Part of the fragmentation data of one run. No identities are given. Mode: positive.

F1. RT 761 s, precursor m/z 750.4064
strong (>30%): 709.379 710.381 711.380
medium (5-30%): 712.386 750.402
weak (<5%): 319.221 654.312 693.350 713.382

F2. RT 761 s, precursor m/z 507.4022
strong (>30%): 236.237 264.267 492.480 507.401
medium (5-30%): 224.237 228.233 252.266 254.246 254.286 282.280 282.316 283.177 492.546 493.488

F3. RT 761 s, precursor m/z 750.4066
strong (>30%): 709.381 710.384 711.380
medium (5-30%): 693.357 695.349 712.380 713.384
weak (<5%): 653.320

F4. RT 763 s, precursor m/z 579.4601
strong (>30%): 579.458
medium (5-30%): 247.240 257.211 265.258 297.280 298.276 379.281 508.406 520.605

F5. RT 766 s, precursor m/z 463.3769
strong (>30%): 463.377
weak (<5%): 463.290

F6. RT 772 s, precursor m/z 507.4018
strong (>30%): 254.282 282.316 492.549

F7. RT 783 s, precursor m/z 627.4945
strong (>30%): 327.228 345.238 627.494
medium (5-30%): 297.277 346.240 559.436 583.751 625.479
weak (<5%): 328.232

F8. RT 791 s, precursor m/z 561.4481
strong (>30%): 561.448
medium (5-30%): 262.250 282.282 310.309 333.241 505.417 527.404 528.410 544.514 559.432 559.517
weak (<5%): 334.245 559.129 559.380

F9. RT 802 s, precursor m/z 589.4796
strong (>30%): 587.545 589.478
medium (5-30%): 237.223 293.206 294.215 297.280 321.240 322.239 587.396 587.461 587.609
weak (<5%): 283.260 295.218 310.321

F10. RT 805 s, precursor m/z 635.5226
strong (>30%): 633.507 635.523
medium (5-30%): 321.240
weak (<5%): 632.401

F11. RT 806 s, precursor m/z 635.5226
strong (>30%): 635.522
medium (5-30%): 633.503
weak (<5%): 250.258

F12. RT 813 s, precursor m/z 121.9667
strong (>30%): 103.956 121.966
medium (5-30%): 105.954 107.056

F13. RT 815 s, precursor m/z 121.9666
strong (>30%): 103.955 105.953 121.965
medium (5-30%): 106.064 107.062

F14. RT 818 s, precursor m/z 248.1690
strong (>30%): 124.087
medium (5-30%): 125.091 148.085 165.112 189.114 206.139
weak (<5%): 149.083 164.123 248.165

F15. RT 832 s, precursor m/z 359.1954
strong (>30%): 357.184 359.197
medium (5-30%): 130.991 145.008 148.999 159.021 163.019 183.999 187.019 187.057 189.052 297.162 298.165 299.178

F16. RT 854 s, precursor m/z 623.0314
strong (>30%): 289.938 331.956 352.940 393.967 413.976 415.977 455.985 475.994 477.991 540.001 558.014 623.031
medium (5-30%): 287.938 541.007

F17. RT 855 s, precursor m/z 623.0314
strong (>30%): 393.971 475.993 477.982 540.008 623.031
medium (5-30%): 204.978 269.935 287.947 309.944 329.954 331.952 333.945 353.953 413.980

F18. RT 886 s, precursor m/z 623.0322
strong (>30%): 269.940 287.951 289.942 292.919 309.950 351.959 393.968 413.978 455.991 477.987 540.005 623.031
medium (5-30%): 373.960 558.016

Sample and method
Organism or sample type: Homo sapiens
MS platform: maXis
Study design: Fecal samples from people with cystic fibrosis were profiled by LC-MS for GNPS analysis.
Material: feces
Clinical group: cystic fibrosis
Title: CF Fecal study
MassIVE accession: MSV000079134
